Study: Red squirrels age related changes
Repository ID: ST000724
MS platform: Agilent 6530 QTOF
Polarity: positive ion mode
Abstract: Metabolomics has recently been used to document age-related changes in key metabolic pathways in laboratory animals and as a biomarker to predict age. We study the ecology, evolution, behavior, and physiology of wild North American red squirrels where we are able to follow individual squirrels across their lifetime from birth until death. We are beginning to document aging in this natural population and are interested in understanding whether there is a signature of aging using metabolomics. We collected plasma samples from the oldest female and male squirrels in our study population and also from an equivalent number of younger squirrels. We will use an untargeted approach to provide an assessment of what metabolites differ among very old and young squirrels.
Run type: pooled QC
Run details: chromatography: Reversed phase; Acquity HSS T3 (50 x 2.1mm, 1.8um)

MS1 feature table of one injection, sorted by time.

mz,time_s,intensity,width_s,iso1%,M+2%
144.586,1157,2.4e3,4,-,-
395.204,1158,5.9e3,5,21,-
337.232,1160,2.9e3,9,-,-
755.828,1160,2.9e3,4,-,-
874.702,1160,9.9e3,15,-,-
777.508,1160,3.7e3,3,-,-
875.188,1160,3.1e3,3,-,-
974.485,1160,2.4e3,4,-,-
875.316,1160,2.3e3,6,-,-
971.915,1161,5.8e3,5,-,-
875.069,1161,4.9e3,17,-,-
755.607,1161,4.6e3,10,-,-
755.716,1161,4.3e3,5,-,-
874.824,1161,9.3e3,13,-,-
233.190,1161,4.8e3,5,-,-
999.378,1162,1.3e4,11,-,-
874.452,1162,7.6e3,7,94,-
755.616,1162,4.9e3,10,-,-
281.175,1162,4.4e3,4,-,-
777.617,1162,3.8e3,8,-,-
777.846,1162,2.9e3,11,-,-
850.309,1162,6.8e3,14,-,-
299.163,1162,6.0e3,3,-,-
755.727,1162,4.9e3,8,-,-
875.208,1162,3.4e3,9,-,-
850.560,1162,3.3e3,3,-,-
304.232,1162,2.7e3,5,-,-
850.696,1162,2.3e3,9,-,-
970.790,1163,1.1e4,15,-,-
874.579,1163,9.7e3,13,-,-
850.427,1163,5.0e3,11,-,-
971.638,1163,1.3e4,15,-,-
777.725,1163,3.1e3,6,-,-
849.684,1164,1.2e4,7,87,-
971.780,1164,8.6e3,13,-,-
755.500,1164,5.3e3,5,69,-
755.719,1164,4.1e3,9,-,-
875.330,1164,2.3e3,4,-,-
325.235,1164,5.7e3,5,28,-
972.196,1164,3.0e3,8,-,-
